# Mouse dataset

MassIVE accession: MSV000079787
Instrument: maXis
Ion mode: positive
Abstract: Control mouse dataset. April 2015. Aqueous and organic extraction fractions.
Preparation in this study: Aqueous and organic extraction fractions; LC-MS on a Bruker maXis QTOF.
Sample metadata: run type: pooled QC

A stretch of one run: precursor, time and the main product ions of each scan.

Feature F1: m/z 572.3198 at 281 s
[129.1016,40.0]|[143.1174,33.2]|[145.0631,32.8]|[147.0746,37.3]|[157.1329,58.7]|[165.0884,26.2]|[171.1095,40.8]|[185.0925,32.6]|[185.1233,73.2]|[186.1285,30.1]|[201.1196,47.6]|[214.1166,31.3]|[217.1313,37.3]|[218.0905,34.4]|[229.1189,46.0]|[235.1096,35.7]|[243.1364,29.1]|[245.1264,53.6]|[246.0906,26.0]|[247.1168,34.8]|[272.1683,29.7]|[328.1845,28.4]|[340.2452,26.6]|[345.1604,36.3]|[359.1498,30.7]|[360.1973,36.5]|[361.1924,30.1]|[516.2914,100.0]

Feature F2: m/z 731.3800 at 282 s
[102.0556,38.5]|[120.0810,64.2]|[129.1018,38.3]|[145.0652,32.6]|[147.1137,31.9]|[155.0831,39.2]|[157.0965,38.3]|[159.0905,68.8]|[169.1319,74.1]|[173.0553,32.8]|[175.1202,36.5]|[185.0903,41.3]|[197.1276,100.0]|[198.1267,45.7]|[215.1354,39.5]|[217.1311,33.3]|[226.1198,62.6]|[229.1201,34.6]|[229.1507,44.3]|[233.1637,33.7]|[245.1303,37.4]|[327.2028,37.6]|[331.1999,34.9]|[340.1773,32.8]|[472.2089,33.0]|[552.2893,35.1]|[566.2162,32.3]|[722.3608,40.6]

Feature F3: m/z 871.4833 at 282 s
[132.0758,29.3]|[143.1191,23.2]|[215.1354,32.5]|[226.0860,28.4]|[226.1220,35.6]|[227.1773,24.8]|[229.1519,30.4]|[243.1063,75.9]|[244.1127,28.1]|[245.1125,26.3]|[312.1278,39.2]|[313.1346,25.7]|[330.1346,22.5]|[331.0957,23.6]|[383.2226,25.0]|[425.2124,100.0]|[427.2137,25.2]|[443.2206,62.9]|[504.2306,24.6]|[556.3144,46.6]|[557.3052,46.4]|[607.3110,28.4]|[615.3416,30.9]|[625.3205,33.4]|[626.3166,28.6]|[643.3335,91.4]|[644.3456,32.7]|[871.4839,74.8]

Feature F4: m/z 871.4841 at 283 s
[110.0703,23.7]|[129.1030,25.6]|[136.0774,23.3]|[173.1259,25.3]|[211.1423,21.2]|[229.1543,37.7]|[242.1118,27.2]|[243.1075,69.6]|[312.1299,55.4]|[330.1407,49.7]|[331.1440,43.2]|[391.1623,39.8]|[397.2069,22.5]|[400.2242,22.8]|[425.2160,100.0]|[426.2203,35.8]|[443.2221,74.6]|[444.2422,21.9]|[512.2393,35.3]|[539.2782,26.7]|[541.2890,22.5]|[556.3008,45.3]|[625.3186,41.7]|[626.3055,25.8]|[643.3391,96.1]|[736.3863,24.6]|[769.9099,21.4]|[871.4861,54.1]

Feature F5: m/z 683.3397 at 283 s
[104.0535,26.6]|[110.0710,28.4]|[120.0799,97.9]|[127.0860,26.4]|[129.1013,91.1]|[147.1103,32.4]|[152.0754,24.8]|[155.0805,77.0]|[157.1325,27.7]|[159.0917,43.3]|[175.1246,27.8]|[183.1510,36.0]|[187.1052,33.0]|[201.1273,26.2]|[207.1149,49.6]|[213.0895,24.6]|[215.1018,44.1]|[217.0971,43.1]|[226.1157,28.4]|[235.1086,59.6]|[244.1648,100.0]|[245.1636,26.2]|[271.0707,27.0]|[348.1354,30.3]|[487.2514,27.5]|[557.2445,30.0]|[561.9471,28.7]|[622.0285,77.1]

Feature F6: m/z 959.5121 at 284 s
[129.1000,15.9]|[136.0741,21.5]|[169.0977,14.0]|[207.0642,16.1]|[226.1581,14.8]|[229.1548,24.4]|[244.1644,100.0]|[258.1116,14.3]|[263.1368,15.1]|[325.1836,16.1]|[336.1163,19.0]|[354.1764,14.4]|[376.1800,14.1]|[412.2136,18.4]|[430.2270,16.1]|[434.1842,28.3]|[480.1712,17.7]|[575.2449,16.7]|[622.0247,15.1]|[626.3498,19.2]|[644.3906,18.5]|[671.3898,14.7]|[801.3679,16.8]|[887.5161,21.1]|[888.5208,14.0]|[955.9598,14.8]|[956.5304,22.1]|[959.5148,41.2]

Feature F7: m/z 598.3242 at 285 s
[101.0721,21.6]|[110.0684,23.1]|[120.0799,30.3]|[129.1044,57.2]|[136.0719,23.8]|[140.0734,23.9]|[155.0817,25.1]|[159.0891,30.7]|[171.1100,24.3]|[175.1204,31.8]|[177.0551,51.7]|[183.1123,33.6]|[183.1487,48.9]|[185.0924,36.1]|[187.0695,23.1]|[201.1217,32.6]|[213.0825,27.1]|[215.1390,36.2]|[226.1531,30.8]|[227.1065,30.2]|[228.1342,21.6]|[243.1070,22.1]|[244.0900,21.6]|[343.1407,31.3]|[396.1792,28.9]|[397.2186,24.9]|[400.2652,100.0]|[425.0665,22.0]

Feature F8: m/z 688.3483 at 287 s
[104.0523,75.8]|[110.0705,60.5]|[120.0792,100.0]|[129.1008,71.3]|[136.0755,37.8]|[143.0826,41.9]|[158.0459,76.2]|[173.1253,37.0]|[185.1253,50.2]|[185.1634,53.3]|[187.1050,40.5]|[187.1450,49.2]|[200.1407,36.4]|[201.1212,53.0]|[213.1578,44.5]|[215.1384,41.1]|[231.0606,40.8]|[243.1341,55.3]|[244.1630,67.1]|[249.1570,33.7]|[256.1648,74.4]|[273.0725,53.3]|[310.2109,34.8]|[343.1979,35.8]|[388.1015,85.4]|[493.2299,40.2]|[531.2778,34.4]|[688.3471,39.2]

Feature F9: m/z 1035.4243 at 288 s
[158.0441,9.9]|[231.0585,13.9]|[256.1663,17.3]|[273.0708,13.9]|[370.0870,9.8]|[388.0973,69.9]|[389.1002,10.0]|[426.1472,6.9]|[455.1807,7.9]|[473.1842,32.1]|[474.1887,12.6]|[483.1699,7.1]|[501.1816,83.4]|[502.1842,25.4]|[555.1961,6.7]|[572.2183,100.0]|[573.2200,26.6]|[574.2195,13.2]|[643.2551,71.4]|[644.2606,29.7]|[645.2592,8.6]|[743.2583,11.3]|[756.3405,37.2]|[757.3432,9.6]|[785.3446,6.5]|[855.4063,16.0]|[887.3055,6.4]|[1035.4204,57.9]

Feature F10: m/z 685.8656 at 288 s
[102.0514,35.2]|[110.0712,62.3]|[120.0816,41.3]|[129.1008,62.3]|[136.0771,50.9]|[141.1024,38.1]|[143.1164,33.1]|[155.0814,38.7]|[183.1462,32.2]|[187.1433,72.2]|[194.0890,31.0]|[197.1278,41.1]|[201.1240,63.8]|[209.1062,40.0]|[215.1361,100.0]|[229.1188,49.5]|[229.1534,32.2]|[242.1501,32.0]|[244.1675,48.4]|[255.0629,31.0]|[310.1502,32.2]|[310.2136,61.0]|[343.1933,46.5]|[538.2579,41.9]|[572.2815,34.5]|[581.2838,31.6]|[600.2762,31.0]|[622.0341,46.9]

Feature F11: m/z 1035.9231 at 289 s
[158.0471,11.8]|[203.0595,12.6]|[213.1627,13.0]|[231.0588,14.3]|[256.1661,11.2]|[273.0696,16.9]|[388.0962,64.6]|[389.0968,13.8]|[455.1887,12.5]|[473.1838,41.0]|[474.1858,17.3]|[501.1788,100.0]|[501.2516,12.7]|[502.1860,16.9]|[557.1865,12.1]|[572.2178,91.0]|[573.2165,28.9]|[574.2295,19.7]|[643.2559,71.8]|[644.2538,26.4]|[756.3406,43.6]|[757.3495,20.9]|[786.3503,11.5]|[855.4072,24.4]|[856.4034,13.0]|[1001.3427,11.1]|[1029.8142,11.3]|[1035.9357,60.7]

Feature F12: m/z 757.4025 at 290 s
[120.0808,14.9]|[129.1013,20.4]|[155.0809,10.7]|[173.0563,11.1]|[174.0574,31.6]|[175.1164,11.1]|[187.1068,14.1]|[247.0770,11.8]|[289.0850,70.4]|[326.1705,17.2]|[346.1046,100.0]|[347.1078,14.3]|[397.2088,12.5]|[398.2061,10.9]|[431.1931,26.2]|[459.1889,51.2]|[460.1909,16.8]|[478.7809,28.0]|[528.3062,14.4]|[528.8074,15.0]|[558.2604,13.0]|[560.3558,13.6]|[631.3776,10.8]|[744.4699,15.9]|[745.4734,10.9]|[754.4045,19.6]|[755.4013,13.4]|[757.4041,46.6]

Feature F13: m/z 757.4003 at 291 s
[120.0802,20.3]|[129.0998,43.0]|[143.1206,19.2]|[155.0872,13.8]|[157.0931,13.7]|[174.0572,42.3]|[175.1165,14.9]|[177.0570,19.4]|[197.1286,13.7]|[213.0825,16.9]|[229.1478,17.2]|[230.1173,15.1]|[289.0847,29.8]|[294.1913,13.8]|[326.1697,15.3]|[346.1030,100.0]|[347.1025,28.8]|[385.1896,13.9]|[420.7038,14.1]|[431.1953,27.1]|[459.1862,39.1]|[478.7728,24.5]|[479.2764,14.2]|[744.4724,14.9]|[754.4142,27.7]|[755.4146,29.8]|[757.3964,29.9]|[757.4096,20.0]

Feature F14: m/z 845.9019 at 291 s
[120.0806,26.3]|[129.1002,41.9]|[185.0912,25.3]|[185.1229,21.2]|[187.1075,24.5]|[201.1097,23.5]|[212.0967,21.9]|[246.1379,21.0]|[255.1401,30.0]|[260.0898,51.6]|[283.1734,100.0]|[337.1758,22.0]|[357.1847,27.6]|[374.1649,23.7]|[384.1520,34.1]|[385.1431,24.1]|[402.1579,48.1]|[430.2012,25.0]|[449.1915,26.4]|[487.2451,21.5]|[515.2411,21.2]|[532.2836,56.0]|[533.2828,32.6]|[614.3138,29.9]|[682.8405,22.2]|[731.3564,53.9]|[733.3472,23.5]|[836.4044,26.3]

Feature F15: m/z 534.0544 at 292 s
[110.0714,100.0]|[116.0692,38.8]|[120.0812,83.6]|[129.1016,36.9]|[130.0857,46.7]|[141.0676,37.2]|[143.1160,43.5]|[155.1176,30.3]|[159.1139,38.3]|[175.1169,40.6]|[178.1349,31.7]|[181.0575,36.7]|[183.1485,37.7]|[187.1073,43.8]|[193.1245,30.9]|[195.0891,30.6]|[209.0912,35.4]|[212.1055,36.2]|[215.1072,30.1]|[223.1561,57.5]|[226.1196,35.9]|[242.1500,38.3]|[245.0759,35.6]|[251.1540,40.6]|[253.1572,31.7]|[345.2191,53.6]|[458.3058,41.9]|[462.2707,31.7]

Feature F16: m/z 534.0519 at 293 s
[110.0718,100.0]|[116.0725,26.3]|[120.0788,62.6]|[129.1021,85.0]|[141.0630,25.7]|[147.1124,25.2]|[159.0901,60.9]|[159.1089,28.7]|[173.1273,40.5]|[175.1210,31.8]|[176.0826,31.3]|[186.1197,33.6]|[197.1241,40.5]|[201.1232,31.8]|[217.0788,29.6]|[223.1541,63.0]|[226.0835,25.9]|[226.1169,50.3]|[240.1318,27.5]|[248.0847,28.5]|[251.1491,34.8]|[256.1440,26.6]|[285.0696,28.2]|[300.0679,28.5]|[308.1708,36.7]|[337.2521,30.6]|[346.0901,26.8]|[458.3073,36.0]

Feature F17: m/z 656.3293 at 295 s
[110.0714,72.7]|[120.0787,24.4]|[129.1013,75.3]|[130.1045,28.5]|[136.0739,29.9]|[143.0824,32.0]|[146.0639,26.5]|[158.0413,26.8]|[173.1259,53.3]|[174.0573,21.8]|[175.1181,23.8]|[183.1473,26.0]|[186.1239,22.0]|[187.1402,28.9]|[201.1226,51.4]|[215.1371,33.6]|[229.1185,36.2]|[231.1112,23.3]|[244.1629,100.0]|[245.1703,26.8]|[249.1257,23.5]|[298.1310,31.7]|[303.1005,27.4]|[316.1453,25.1]|[355.2321,23.0]|[385.2299,22.3]|[559.2685,24.1]|[587.3572,22.1]

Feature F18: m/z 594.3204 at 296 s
[102.0532,35.5]|[110.0699,39.9]|[120.0795,81.4]|[129.1010,40.2]|[130.0511,100.0]|[141.1012,37.5]|[143.1163,37.0]|[147.0753,60.3]|[169.0964,70.2]|[170.0439,80.4]|[173.1281,36.2]|[175.1173,43.2]|[186.0840,35.0]|[187.0731,45.2]|[197.1269,37.0]|[201.1212,58.1]|[204.0990,63.5]|[207.0664,41.2]|[219.1506,50.9]|[226.1175,44.7]|[242.1490,36.5]|[261.1183,86.9]|[263.1399,36.2]|[298.1346,44.9]|[316.1600,73.9]|[385.1849,50.1]|[403.2056,46.1]|[456.2220,40.2]

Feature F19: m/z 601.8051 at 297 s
[110.0717,45.2]|[120.0807,100.0]|[129.0998,90.3]|[130.0987,34.4]|[136.0717,39.5]|[155.0833,59.1]|[159.0925,42.2]|[169.0952,42.2]|[173.1259,56.2]|[175.1192,50.3]|[183.1500,53.8]|[200.1391,37.9]|[217.1332,35.7]|[226.1211,33.9]|[227.1053,34.9]|[229.1548,37.4]|[239.1133,33.6]|[253.1340,38.5]|[260.1895,34.9]|[261.1247,33.9]|[262.1546,32.0]|[287.1493,34.1]|[344.1485,35.7]|[382.1826,68.6]|[488.2903,40.1]|[534.2825,43.0]|[561.3019,39.0]|[579.3273,34.9]

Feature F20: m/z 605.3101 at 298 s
[110.0714,46.3]|[120.0807,54.4]|[126.0197,53.1]|[126.0545,29.3]|[129.1009,41.1]|[130.0527,43.2]|[136.0752,45.8]|[141.1015,86.7]|[145.0470,30.9]|[147.0766,46.6]|[157.1326,41.9]|[159.0729,28.8]|[159.0896,32.5]|[169.0974,99.5]|[185.1591,28.0]|[199.1018,27.8]|[204.0992,40.3]|[213.0910,29.8]|[217.1331,100.0]|[229.1586,60.7]|[243.1619,28.5]|[245.1248,30.4]|[247.1390,39.0]|[308.1351,28.3]|[316.1652,99.0]|[355.1938,33.5]|[458.2695,34.8]|[569.7867,49.7]

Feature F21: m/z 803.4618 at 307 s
[120.0800,45.5]|[126.0213,39.2]|[167.0804,48.7]|[185.0905,60.0]|[280.1657,44.3]|[298.1746,60.4]|[318.1816,34.7]|[337.2494,26.7]|[355.2566,26.2]|[369.2454,51.5]|[397.2398,56.7]|[417.2484,32.0]|[462.2645,55.7]|[463.2689,25.5]|[480.2744,74.7]|[481.2818,38.7]|[486.2921,100.0]|[487.2956,25.3]|[502.2601,26.2]|[516.1863,28.8]|[517.1729,29.4]|[518.1901,35.1]|[569.3514,26.0]|[597.3343,29.3]|[615.3463,29.7]|[633.3674,28.5]|[714.4139,36.1]|[803.4617,32.2]

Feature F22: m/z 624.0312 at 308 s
[393.9693,2.6]|[455.9848,2.3]|[475.9922,2.3]|[477.9879,4.2]|[540.0048,11.0]|[558.0133,3.7]|[622.0284,100.0]|[624.0313,2.4]

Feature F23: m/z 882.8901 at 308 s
[129.1010,12.9]|[158.0443,21.0]|[203.0636,17.3]|[231.0581,22.9]|[250.1196,20.1]|[256.1635,18.0]|[273.0696,54.7]|[360.1021,12.8]|[370.0865,12.1]|[388.0985,100.0]|[389.0988,23.0]|[438.1832,17.7]|[455.1754,11.1]|[473.1874,46.3]|[501.1812,95.6]|[502.1862,22.8]|[572.2172,89.2]|[573.2192,27.5]|[582.2366,10.7]|[643.2545,74.7]|[644.2573,24.9]|[645.2641,10.8]|[696.2779,18.9]|[756.3319,22.0]|[757.3416,27.0]|[811.3032,26.1]|[812.3069,14.9]|[855.4050,11.9]

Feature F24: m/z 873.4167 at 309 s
[158.0462,13.3]|[185.1263,20.6]|[187.1072,12.1]|[231.0626,10.3]|[256.1629,10.8]|[273.0706,24.7]|[316.1578,8.8]|[370.0821,12.9]|[388.0970,61.2]|[389.1011,16.7]|[455.1764,15.1]|[462.2628,15.8]|[473.1876,24.8]|[474.1927,11.9]|[480.2831,22.8]|[481.2679,8.6]|[498.2866,8.4]|[501.1842,89.4]|[502.1860,21.7]|[503.1763,9.3]|[572.2164,100.0]|[573.2192,18.8]|[574.2184,10.7]|[613.8115,10.9]|[629.3220,8.5]|[643.2556,61.3]|[644.2580,16.0]|[756.3316,20.1]

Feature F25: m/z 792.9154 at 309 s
[126.0204,37.1]|[148.0023,17.3]|[159.0927,18.6]|[161.1299,24.8]|[166.0592,17.2]|[183.1446,19.1]|[208.0637,21.7]|[215.1401,30.2]|[229.1616,24.2]|[337.2522,53.4]|[355.2602,26.1]|[378.1628,17.7]|[462.2657,97.4]|[463.2694,17.8]|[480.2746,100.0]|[481.2768,44.9]|[496.2690,18.1]|[498.2789,18.1]|[500.2151,71.1]|[501.2190,36.6]|[502.2550,22.4]|[518.2275,32.8]|[536.2357,39.9]|[537.2291,20.4]|[538.2778,46.1]|[554.2379,23.7]|[555.2684,18.0]|[754.3651,18.8]

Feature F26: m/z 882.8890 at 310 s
[129.1010,12.7]|[158.0439,22.6]|[183.1505,10.6]|[201.1211,10.6]|[203.0659,12.0]|[231.0594,28.4]|[250.1205,14.0]|[256.1653,13.0]|[273.0724,43.0]|[388.0964,74.8]|[389.1023,11.9]|[438.1772,12.7]|[455.1781,11.7]|[462.2688,11.9]|[473.1865,31.8]|[501.1801,81.7]|[502.1844,23.1]|[572.2162,100.0]|[573.2230,24.5]|[643.2549,68.2]|[644.2598,25.8]|[696.2795,21.5]|[697.2755,14.7]|[756.3329,22.7]|[757.3422,18.8]|[811.3026,30.1]|[812.3190,20.6]|[855.4053,17.8]

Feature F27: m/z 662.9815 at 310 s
[110.0714,50.4]|[119.0801,100.0]|[120.0802,96.8]|[136.0764,61.1]|[140.0694,33.9]|[141.0717,36.6]|[171.1109,48.0]|[178.0501,50.0]|[185.0890,35.1]|[195.0780,62.0]|[197.1034,39.6]|[213.1553,34.6]|[217.1337,33.3]|[225.0947,36.9]|[230.1108,77.6]|[231.1135,44.6]|[233.1628,85.7]|[241.0820,35.7]|[257.1411,42.3]|[285.1338,64.7]|[314.1367,56.3]|[388.1583,34.2]|[415.1801,50.2]|[431.2398,81.4]|[443.1798,74.0]|[518.2663,36.9]|[572.2117,74.0]|[627.2543,49.8]

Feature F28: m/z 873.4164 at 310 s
[120.0812,17.9]|[126.0201,16.3]|[129.1016,16.6]|[173.1276,16.1]|[201.1260,23.3]|[215.1380,32.8]|[231.0563,26.7]|[231.1714,18.6]|[256.1565,27.7]|[273.0731,23.3]|[279.1343,18.7]|[388.0959,51.7]|[429.1921,17.0]|[457.2358,18.4]|[473.1855,49.2]|[480.2775,24.8]|[483.1794,17.9]|[501.1810,72.9]|[502.1867,23.5]|[538.2791,20.4]|[572.2167,100.0]|[573.2178,32.4]|[612.7935,17.2]|[643.2500,56.8]|[644.2519,18.1]|[647.3688,18.4]|[703.3627,17.7]|[756.3362,19.9]

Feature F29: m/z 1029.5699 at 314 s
[126.0216,16.4]|[226.1197,5.9]|[335.2368,10.3]|[336.2356,4.4]|[337.2523,11.2]|[353.2442,9.1]|[354.1775,4.3]|[355.2593,9.2]|[371.2563,6.6]|[460.2479,19.8]|[461.2510,4.8]|[462.2663,35.4]|[463.2670,11.9]|[464.2723,4.0]|[478.2599,46.7]|[479.2635,17.6]|[480.2755,100.0]|[481.2786,22.6]|[482.2763,5.6]|[496.2712,95.4]|[497.2741,28.2]|[498.2807,21.4]|[499.2854,4.2]|[514.2833,36.2]|[515.2842,10.1]|[516.2890,6.0]|[517.1408,3.5]|[1029.5690,4.2]

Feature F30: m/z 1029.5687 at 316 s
[120.0794,4.4]|[126.0227,14.3]|[226.1190,4.5]|[335.2341,11.7]|[336.2359,4.2]|[337.2508,10.8]|[353.2458,5.7]|[354.1782,5.4]|[355.2593,9.4]|[460.2509,27.0]|[461.2523,5.3]|[462.2648,35.9]|[463.2665,12.4]|[464.2687,6.3]|[478.2601,34.2]|[479.2640,17.6]|[480.2763,100.0]|[481.2782,32.1]|[482.2860,5.3]|[496.2721,72.9]|[497.2728,39.0]|[498.2815,21.4]|[499.2807,4.3]|[514.2846,27.1]|[515.2880,7.6]|[516.2939,8.6]|[517.2796,4.0]|[1029.5671,4.1]

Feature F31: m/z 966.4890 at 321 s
[110.0711,23.2]|[120.0792,25.4]|[129.0725,18.4]|[173.1260,18.1]|[187.1084,43.9]|[199.1100,20.5]|[201.1223,16.9]|[209.0923,29.2]|[215.1382,22.1]|[218.1128,17.5]|[275.0991,16.6]|[344.1626,16.7]|[356.1592,20.8]|[373.1779,19.1]|[401.1908,21.7]|[413.1759,23.5]|[431.1871,36.3]|[484.2179,16.9]|[496.2745,17.0]|[540.2811,21.4]|[542.2246,20.3]|[614.3352,17.2]|[706.8820,20.5]|[707.3112,23.5]|[711.8361,18.1]|[726.4035,19.3]|[897.4664,16.3]|[966.4950,100.0]

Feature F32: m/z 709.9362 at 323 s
[129.1024,39.5]|[136.0768,19.4]|[157.0944,24.6]|[159.0796,19.8]|[183.1211,19.2]|[183.1460,29.8]|[186.1251,20.2]|[187.1400,18.6]|[194.0950,19.5]|[201.1229,37.5]|[214.1186,100.0]|[215.1274,29.1]|[216.1310,19.4]|[226.1520,22.2]|[228.1361,25.3]|[229.1173,21.3]|[229.1528,25.4]|[231.1212,20.2]|[240.0974,38.2]|[244.1640,36.2]|[263.1437,24.8]|[274.1170,18.6]|[299.1645,23.5]|[299.2078,19.8]|[458.2201,20.5]|[546.8388,28.3]|[629.2849,18.9]|[640.3787,20.8]

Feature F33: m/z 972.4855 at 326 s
[129.1022,10.3]|[141.0163,7.6]|[147.0692,9.4]|[211.1436,7.6]|[215.1365,7.7]|[217.1319,9.6]|[226.1170,25.0]|[285.0748,8.0]|[355.2331,9.4]|[388.0971,28.5]|[389.1007,11.3]|[421.3452,12.7]|[439.3477,9.4]|[473.1854,13.0]|[474.1925,9.5]|[483.1633,8.4]|[501.1803,32.2]|[502.1930,16.1]|[506.2668,8.0]|[572.2161,100.0]|[573.2198,14.9]|[643.2557,85.9]|[644.2595,30.7]|[645.2550,11.2]|[707.3366,9.1]|[756.3370,22.3]|[757.3370,20.4]|[855.4060,14.9]

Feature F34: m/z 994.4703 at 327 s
[104.0521,10.7]|[110.0695,12.0]|[115.0853,10.5]|[120.0796,14.2]|[129.1015,38.1]|[136.0751,11.5]|[187.1459,15.4]|[197.1255,11.0]|[215.1343,13.7]|[226.1188,18.7]|[233.1619,12.0]|[244.1243,16.2]|[255.0671,11.0]|[260.1075,34.4]|[279.1770,10.6]|[354.1772,10.1]|[355.1863,10.9]|[358.1663,13.6]|[373.1903,16.3]|[458.2356,12.0]|[462.2575,17.2]|[496.2662,13.1]|[732.9511,14.7]|[834.0650,10.4]|[916.4561,10.3]|[931.4255,11.4]|[992.8162,10.2]|[994.4636,100.0]

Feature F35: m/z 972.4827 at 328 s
[110.0712,16.1]|[129.1036,17.2]|[141.0214,12.4]|[226.1176,18.6]|[230.1093,15.6]|[243.1401,19.8]|[260.1070,16.4]|[354.1808,20.4]|[388.0951,23.3]|[388.1593,13.5]|[397.2102,11.6]|[439.3559,14.8]|[440.1978,12.2]|[457.3616,12.3]|[473.1855,15.4]|[480.2833,12.2]|[501.1800,52.0]|[502.1899,17.3]|[572.2173,100.0]|[573.2275,30.5]|[616.3129,12.6]|[643.2511,75.1]|[644.2593,27.9]|[653.3221,12.1]|[756.3348,26.8]|[757.3444,23.5]|[855.4066,18.3]|[859.4230,12.9]

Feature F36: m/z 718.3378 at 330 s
[101.0737,31.2]|[110.0713,44.5]|[120.0790,64.9]|[129.1011,100.0]|[136.0766,41.2]|[166.0819,32.6]|[171.0753,33.7]|[197.1261,36.2]|[201.1189,72.7]|[202.1273,50.8]|[209.1042,30.4]|[215.1390,46.4]|[217.1375,35.4]|[226.0857,32.9]|[229.1153,32.9]|[229.1541,34.0]|[232.1006,33.7]|[245.1329,36.2]|[261.0898,40.3]|[270.1706,38.7]|[272.1260,32.6]|[298.1393,33.7]|[328.1574,34.3]|[458.2323,32.9]|[472.2021,37.0]|[589.2645,53.6]|[593.2867,32.6]|[668.9035,36.7]

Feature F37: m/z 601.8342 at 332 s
[110.0680,53.0]|[120.0793,86.5]|[121.0829,36.4]|[143.1174,49.4]|[159.0921,24.1]|[171.1129,100.0]|[173.1274,29.8]|[181.0978,25.6]|[199.1069,39.1]|[201.1240,29.8]|[219.1483,39.7]|[220.1484,26.5]|[224.1589,23.0]|[225.1298,22.7]|[231.1710,56.3]|[243.1300,42.4]|[247.1415,38.6]|[269.0779,41.7]|[273.1579,31.1]|[280.1597,35.8]|[318.1830,56.1]|[358.1586,27.8]|[358.1678,26.5]|[359.1687,22.7]|[362.1756,58.3]|[364.2266,23.8]|[386.2091,25.4]|[388.1856,31.8]

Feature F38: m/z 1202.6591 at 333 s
[168.0631,30.5]|[199.1091,21.0]|[211.1472,23.0]|[226.1146,37.8]|[231.1685,21.4]|[354.1776,52.1]|[358.1594,23.4]|[429.2008,22.0]|[429.2684,100.0]|[430.2701,52.9]|[457.2308,22.2]|[528.2632,28.9]|[529.2673,24.6]|[546.2916,22.2]|[558.3213,37.2]|[598.2979,27.5]|[627.3401,23.8]|[645.3708,29.9]|[646.3511,21.2]|[675.3323,31.3]|[752.8848,23.0]|[774.3951,75.5]|[775.3976,36.2]|[940.4375,23.8]|[973.4963,21.4]|[1071.5488,24.4]|[1073.5770,24.6]|[1202.6583,49.7]

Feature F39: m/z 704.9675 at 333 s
[104.0531,21.1]|[110.0705,32.2]|[120.0802,40.1]|[129.1019,100.0]|[136.0773,65.3]|[149.0733,35.6]|[173.1251,23.1]|[175.1171,26.5]|[181.0987,21.5]|[186.1219,32.0]|[187.1420,35.3]|[197.1271,25.7]|[201.1222,29.6]|[203.0638,22.0]|[209.0915,23.6]|[215.1384,59.8]|[228.1675,25.9]|[240.1347,29.1]|[242.1456,21.3]|[243.1312,25.3]|[251.1430,22.2]|[260.1051,75.9]|[300.1179,33.6]|[304.1203,21.3]|[373.1857,31.2]|[604.3849,22.5]|[668.8945,33.1]|[669.4123,32.0]

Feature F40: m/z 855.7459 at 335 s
[120.0813,37.8]|[126.0243,22.6]|[127.0420,22.4]|[129.1006,21.5]|[171.1110,23.3]|[185.1653,40.9]|[187.0618,24.8]|[201.1197,50.9]|[213.1549,27.0]|[215.1321,22.8]|[219.1362,21.5]|[226.1201,23.3]|[227.1401,27.6]|[240.0961,22.4]|[243.1366,25.0]|[244.1587,22.6]|[247.0821,30.4]|[282.1444,26.5]|[338.2462,34.6]|[462.2649,100.0]|[480.2845,26.1]|[520.2538,24.4]|[528.2395,23.7]|[550.4999,24.1]|[554.2611,45.9]|[599.7783,23.9]|[755.3771,23.0]|[798.3858,24.1]

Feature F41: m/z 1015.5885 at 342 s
[126.0238,6.6]|[187.0684,4.3]|[208.0560,4.8]|[209.1285,5.0]|[217.1329,4.5]|[226.1162,10.1]|[266.1667,4.8]|[271.0573,4.8]|[295.1997,4.6]|[319.2384,9.6]|[320.2477,5.5]|[337.2507,34.4]|[338.2559,5.2]|[354.1763,5.8]|[409.1900,5.1]|[462.2651,100.0]|[463.2692,45.1]|[464.2657,20.9]|[465.2787,9.5]|[480.2729,48.9]|[481.2819,13.9]|[482.2764,6.2]|[498.2837,51.5]|[499.2898,6.9]|[500.2866,4.8]|[516.3080,12.1]|[538.2747,8.0]|[598.3063,4.5]

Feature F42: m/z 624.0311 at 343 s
[393.9690,2.3]|[455.9857,2.2]|[475.9910,2.2]|[477.9866,3.9]|[540.0043,10.0]|[558.0156,3.2]|[622.0287,100.0]

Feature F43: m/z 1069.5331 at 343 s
[217.1362,16.3]|[226.1181,30.2]|[337.2549,35.6]|[354.1740,25.0]|[462.2625,100.0]|[463.2667,41.3]|[480.2739,28.4]|[498.2798,23.9]|[500.2129,82.6]|[501.2137,32.5]|[518.2217,38.0]|[520.2622,20.0]|[536.2402,15.5]|[537.2367,14.9]|[538.2703,41.0]|[554.2428,64.3]|[555.2527,22.9]|[961.4804,41.7]|[962.4685,18.9]|[979.4788,20.8]|[980.4779,20.2]|[997.4974,15.2]|[1015.4919,21.2]|[1033.4993,39.9]|[1034.5137,22.6]|[1051.5127,35.6]|[1052.5195,23.9]|[1053.5195,25.0]

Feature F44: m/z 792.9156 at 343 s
[126.0209,8.4]|[213.1613,7.4]|[227.1383,6.8]|[227.1770,9.3]|[319.2396,9.1]|[320.2429,7.5]|[337.2500,39.4]|[338.2547,16.1]|[395.2541,7.2]|[462.2631,100.0]|[463.2672,34.9]|[464.2668,8.1]|[480.2744,24.0]|[481.2721,6.6]|[498.2802,7.9]|[500.2130,37.9]|[501.2176,20.8]|[502.2216,8.7]|[502.2554,6.3]|[516.2936,7.4]|[518.2207,9.8]|[519.2315,7.0]|[536.2253,11.7]|[538.2725,18.2]|[539.2822,6.6]|[554.2428,15.5]|[555.2431,7.0]|[560.2607,8.4]

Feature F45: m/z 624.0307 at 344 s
[393.9690,2.7]|[455.9858,2.1]|[475.9918,2.4]|[477.9882,5.0]|[540.0045,10.3]|[558.0150,3.6]|[622.0285,100.0]|[624.0310,2.3]

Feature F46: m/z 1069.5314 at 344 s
[226.1176,20.5]|[337.2530,45.3]|[354.1765,24.3]|[462.2649,100.0]|[463.2717,19.8]|[464.2574,14.9]|[480.2762,21.0]|[500.2127,58.6]|[501.2100,14.7]|[518.2186,19.1]|[519.2286,15.1]|[536.2339,21.4]|[538.2794,38.2]|[539.2791,18.8]|[554.2416,54.7]|[961.4766,32.4]|[962.4774,21.4]|[979.4723,14.5]|[980.4778,15.4]|[997.4835,18.9]|[999.4781,14.6]|[1015.5067,20.4]|[1016.5041,16.1]|[1033.5067,47.7]|[1034.5135,28.0]|[1051.5149,31.3]|[1052.5245,27.8]|[1069.5417,15.6]

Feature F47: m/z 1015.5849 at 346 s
[126.0206,8.0]|[129.1013,4.9]|[201.0881,5.7]|[208.0635,14.4]|[226.1180,9.2]|[239.1172,4.6]|[243.1428,5.4]|[319.2426,7.9]|[337.2488,23.6]|[354.1732,15.5]|[456.1949,4.7]|[460.2537,5.1]|[462.2649,100.0]|[463.2697,20.6]|[464.2639,13.1]|[480.2765,49.4]|[481.2795,14.2]|[482.2711,6.3]|[498.2834,20.7]|[499.2844,5.5]|[516.2868,7.4]|[520.2869,6.0]|[538.2825,4.7]|[539.2863,5.1]|[554.2524,5.2]|[593.2646,5.1]|[646.3586,5.2]|[695.3447,5.3]

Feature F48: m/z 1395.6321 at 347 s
[103.0370,12.5]|[109.0296,5.2]|[127.0391,18.6]|[141.0151,5.0]|[145.0488,5.1]|[163.0605,9.9]|[169.0482,20.8]|[187.0587,15.8]|[211.0609,8.6]|[215.1721,5.9]|[229.0703,58.6]|[230.0730,6.0]|[289.0903,100.0]|[290.0958,15.1]|[321.0872,4.7]|[337.2516,7.3]|[421.3455,11.7]|[422.3531,5.2]|[439.3540,15.4]|[440.3660,8.5]|[457.3652,22.5]|[458.3752,5.3]|[462.2656,15.0]|[480.2752,8.4]|[481.2793,5.7]|[498.2826,6.0]|[538.2844,6.4]|[1305.7865,5.7]

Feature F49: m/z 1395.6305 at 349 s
[103.0381,10.3]|[109.0277,5.8]|[127.0388,15.0]|[141.0177,8.5]|[163.0574,10.3]|[169.0482,20.6]|[187.0609,8.6]|[188.0667,5.9]|[193.1494,5.6]|[204.1839,7.1]|[227.1422,5.7]|[229.0699,45.7]|[230.0737,6.8]|[289.0906,100.0]|[290.0920,12.6]|[337.2534,8.1]|[421.3505,8.4]|[422.3480,7.8]|[439.3545,22.0]|[440.3611,7.9]|[457.3645,14.5]|[458.3736,9.4]|[462.2650,30.6]|[480.2721,10.0]|[517.3090,5.4]|[1119.6027,5.5]|[1286.3342,6.7]|[1288.6908,5.4]

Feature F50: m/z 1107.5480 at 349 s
[129.1016,19.1]|[141.0153,21.0]|[163.0582,35.6]|[198.1199,15.0]|[203.1802,18.7]|[219.1720,27.1]|[226.1172,32.9]|[227.1803,15.9]|[337.2482,32.6]|[339.2045,17.9]|[354.1729,24.8]|[355.1790,19.2]|[409.3421,22.4]|[421.3411,60.8]|[422.3456,17.7]|[439.3544,100.0]|[440.3561,45.8]|[457.3653,51.2]|[462.2654,92.2]|[463.2628,42.2]|[500.2066,15.5]|[538.2725,16.8]|[554.2383,18.3]|[571.3983,15.0]|[589.3951,16.6]|[589.4252,25.2]|[598.3090,25.5]|[1107.5575,16.8]

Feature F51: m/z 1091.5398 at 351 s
[120.0820,21.5]|[141.0136,22.9]|[183.1504,21.5]|[199.0718,28.0]|[199.1533,49.9]|[207.0647,21.3]|[211.1420,45.9]|[226.1123,34.4]|[240.1013,20.7]|[257.1170,28.0]|[337.2492,41.4]|[354.1754,95.6]|[421.3459,33.2]|[439.3539,37.8]|[440.3522,21.9]|[440.3783,22.3]|[457.3337,22.7]|[462.2652,100.0]|[463.2702,31.4]|[482.2350,23.5]|[520.1790,20.7]|[538.2776,23.7]|[554.2632,25.4]|[556.2611,20.7]|[560.2560,24.3]|[561.2678,20.9]|[662.8406,20.9]|[781.4044,24.1]
